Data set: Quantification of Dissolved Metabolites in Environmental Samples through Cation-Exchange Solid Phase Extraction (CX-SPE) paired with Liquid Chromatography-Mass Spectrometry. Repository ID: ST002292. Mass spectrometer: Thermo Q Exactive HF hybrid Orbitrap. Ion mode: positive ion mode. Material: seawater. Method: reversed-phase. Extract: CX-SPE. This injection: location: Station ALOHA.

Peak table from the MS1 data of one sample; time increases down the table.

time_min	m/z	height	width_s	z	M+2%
1.35	142.080	1.3e5	2	-	-
1.35	138.555	1.1e5	3	-	-
1.35	258.080	1.0e5	2	-	-
1.36	142.086	2.4e5	6	-	-
1.36	127.047	1.2e5	3	-	-
1.36	344.228	1.1e5	4	-	-
1.36	99.014	9.0e4	4	-	-
1.36	247.136	8.4e4	4	-	-
1.36	100.510	7.4e4	18	-	-
1.36	160.097	7.3e4	8	-	-
1.36	127.076	2.0e5	6	-	-
1.36	239.103	1.5e5	3	-	-
1.36	212.092	7.1e4	7	-	-
1.36	311.124	7.0e4	4	-	-
1.37	162.055	3.9e5	3	-	-
1.37	222.076	3.8e5	3	1	-
1.37	497.036	3.4e5	2	1	-
1.37	298.006	3.3e5	3	-	-
1.37	367.027	2.0e5	3	-	-
1.37	316.016	1.9e5	3	-	-
1.37	312.012	1.9e5	3	-	-
1.37	332.998	1.8e5	4	-	-
1.37	143.082	1.6e5	3	-	-
1.37	326.001	1.6e5	3	-	-
1.37	305.044	1.4e5	3	-	-
1.37	109.065	1.4e5	12	-	-
1.37	252.144	1.2e5	3	-	-
1.37	268.154	1.1e5	13	-	-
1.37	279.995	1.1e5	3	-	-
1.37	204.066	1.1e5	2	-	-
1.37	151.075	1.1e5	4	-	-
1.37	327.039	1.0e5	3	-	-
1.37	378.021	9.6e4	3	-	-
1.37	493.078	9.4e4	3	-	-
1.37	326.217	9.0e4	5	-	-
1.37	252.087	7.4e4	4	-	-
1.37	330.022	7.4e4	3	-	-
1.37	344.011	7.0e4	3	-	-
1.37	142.098	4.5e5	3	-	-
1.37	166.086	3.6e5	4	-	-
1.37	183.102	3.0e5	2	-	-
1.37	150.085	2.0e5	3	-	-
1.37	139.075	1.6e5	5	-	-
1.37	225.160	1.3e5	3	-	-
1.37	210.044	1.3e5	5	-	-
1.37	264.181	1.1e5	2	-	-
1.37	170.129	1.0e5	3	-	-
1.37	218.048	9.5e4	2	-	-
1.37	147.053	8.4e4	4	-	-
1.37	353.997	8.0e4	3	-	-
1.37	123.536	7.5e4	4	-	-
1.37	410.058	7.4e4	2	-	-
1.37	340.965	7.4e4	3	-	-
1.38	157.086	1.5e5	4	-	-
1.38	107.061	8.2e4	3	-	-
1.38	135.055	7.0e4	3	-	-
1.38	244.986	1.2e5	4	-	-
1.38	182.118	1.1e5	5	-	-
1.38	394.989	9.2e4	4	-	-
1.38	323.018	8.3e4	3	-	-
1.39	97.040	1.4e5	4	-	-
1.39	110.522	1.2e5	5	-	-
1.39	142.080	1.1e5	1	-	-
1.40	143.070	1.4e5	5	-	-
1.40	137.060	1.1e5	8	-	-
1.41	193.964	1.0e5	3	-	-
1.41	157.043	7.4e4	2	-	-
1.41	226.039	1.6e5	3	-	-
1.41	134.036	1.4e5	4	-	-
1.41	191.965	1.1e5	2	-	-
1.41	156.113	8.6e4	2	-	-
1.41	265.118	8.0e4	8	-	-
1.41	224.186	7.8e4	8	-	-
1.41	122.529	7.2e4	3	-	-
1.41	169.047	6.9e4	2	-	-
1.41	242.011	6.8e4	3	-	-
1.42	127.039	1.6e5	3	-	-
1.42	129.055	1.1e5	8	-	-
1.42	249.124	9.0e4	3	-	-
1.43	173.081	2.0e5	4	-	-
1.43	239.176	4.4e5	3	1	-
1.43	110.522	1.5e5	4	-	-
1.43	155.045	1.4e5	3	-	-
1.43	183.113	1.3e5	3	-	-
1.44	350.012	3.1e5	3	1	-
1.44	391.039	2.6e5	3	1	-
1.44	142.080	1.1e5	3	-	-
1.44	365.985	1.1e5	3	-	-
1.44	368.023	1.0e5	3	-	-
1.45	160.133	7.5e4	3	-	-
1.45	236.165	7.2e4	6	-	-
1.45	323.182	7.0e4	3	-	-
1.45	194.081	1.0e5	3	-	-
1.46	224.092	9.0e4	6	-	-
1.46	183.988	7.1e4	5	-	-
1.46	141.055	9.7e4	5	-	-
1.46	99.014	9.2e4	4	-	-
1.47	139.087	3.4e5	3	-	-
1.47	163.971	9.1e4	3	-	-
1.48	208.133	1.2e5	14	-	-
1.48	165.969	9.5e4	3	-	-
1.48	180.066	8.3e4	4	-	-
1.48	183.149	6.9e4	3	-	-
1.48	155.118	2.4e5	3	-	-
1.48	241.155	7.2e4	3	-	-
1.49	110.522	1.4e5	1	-	-
1.50	175.971	7.5e4	3	-	-
1.50	154.032	7.4e4	3	-	-
1.50	128.107	2.2e5	10	-	-
1.50	174.954	1.2e5	325	-	-
1.50	174.113	9.6e4	3	-	-
1.50	155.053	9.1e4	7	-	-
1.50	177.969	7.8e4	3	-	-
1.51	127.050	6.8e4	5	-	-
1.51	172.133	2.0e5	3	-	-
1.51	99.014	1.2e5	5	-	-
1.52	152.071	1.7e5	4	-	-
1.52	110.522	1.6e5	2	-	-
1.52	219.105	9.6e4	3	-	-
1.52	209.139	1.5e5	3	-	-
1.52	142.080	1.0e5	9	-	-
1.52	254.196	1.0e5	3	-	-
1.52	231.120	8.3e4	2	-	-
1.52	123.117	7.9e4	6	-	-
1.52	169.050	7.7e4	4	-	-
1.53	210.149	2.5e5	4	-	-
1.53	148.039	1.4e5	3	-	-
1.53	138.091	2.4e5	4	-	-
1.53	223.108	7.7e4	5	-	-
1.53	176.034	7.3e4	3	-	-
1.54	179.128	1.8e5	3	-	-
1.54	224.186	8.9e4	3	-	-
1.54	196.154	8.7e4	3	-	-
1.54	260.001	7.7e4	39	-	-
1.54	183.989	7.1e4	5	-	-
1.54	201.110	6.9e4	3	-	-
1.54	154.086	1.6e5	11	-	-
1.54	154.050	9.0e4	10	-	-
1.54	180.990	8.9e4	210	-	-
1.55	110.522	1.4e5	2	-	-
1.55	213.925	8.7e4	3	-	-
1.56	216.159	9.9e4	5	-	-
1.56	169.084	1.5e5	3	-	-
1.57	115.076	4.3e5	4	-	-
1.57	147.102	3.1e5	3	-	-
1.57	99.014	9.3e4	9	-	-
1.57	183.149	7.4e4	3	-	-
1.57	233.070	1.3e5	5	-	-
1.57	192.160	1.2e5	3	-	-
1.57	123.081	1.1e5	10	-	-
1.58	131.107	3.8e5	4	1	-
1.58	117.091	3.1e5	3	-	-
1.58	166.144	2.7e5	3	-	-
1.58	135.062	1.2e5	4	-	-
1.58	123.555	1.1e5	3	-	-
1.58	181.084	8.0e4	3	-	-
1.58	140.055	7.2e4	3	-	-
1.59	173.129	9.2e4	3	-	-
1.59	113.079	7.3e4	3	-	-
1.59	185.117	1.0e5	15	-	-
1.60	110.522	1.5e5	5	-	-
1.60	225.110	1.5e5	13	-	-
1.60	185.038	9.7e4	2	-	-
1.60	216.123	6.8e4	6	-	-
1.60	167.107	2.6e5	16	-	-
1.61	248.186	2.2e5	11	-	-
1.61	253.967	1.5e5	3	-	-
1.61	123.055	9.7e4	3	-	-
1.62	167.045	1.8e5	3	-	-
1.63	110.060	3.2e5	12	-	-
1.63	159.149	2.5e5	4	-	-
1.63	96.081	1.9e5	4	-	-
1.63	292.154	1.4e5	3	-	-
1.63	126.555	1.0e5	3	-	-
1.63	327.174	1.0e5	4	-	-
1.63	201.095	7.8e4	3	-	-
1.64	138.063	1.1e5	3	-	-
1.64	227.175	2.3e5	3	-	-
1.64	161.065	1.7e5	4	-	-
1.64	132.004	1.3e5	142	-	-
1.64	321.131	1.3e5	4	-	-
1.64	239.070	7.7e4	4	-	-
1.64	183.989	7.7e4	6	-	-
1.65	198.149	4.2e5	4	1	-
1.65	113.006	8.8e4	4	-	-
1.65	218.139	1.6e5	3	-	-
1.65	222.149	7.3e4	4	-	-
1.66	110.522	1.5e5	4	-	-
1.66	139.982	1.4e5	197	-	-
1.66	182.118	1.2e5	5	-	-
1.66	229.126	7.9e4	5	-	-
1.66	236.092	7.1e4	4	-	-
1.67	360.223	1.4e5	5	-	-
1.67	392.059	1.7e5	4	-	-
1.67	367.005	7.4e4	3	-	-
1.68	115.076	4.4e5	9	1	-
1.68	314.181	4.3e5	3	1	-
1.68	297.154	1.3e5	3	-	-
1.69	351.032	2.1e5	4	-	-
1.69	342.212	1.9e5	3	-	-
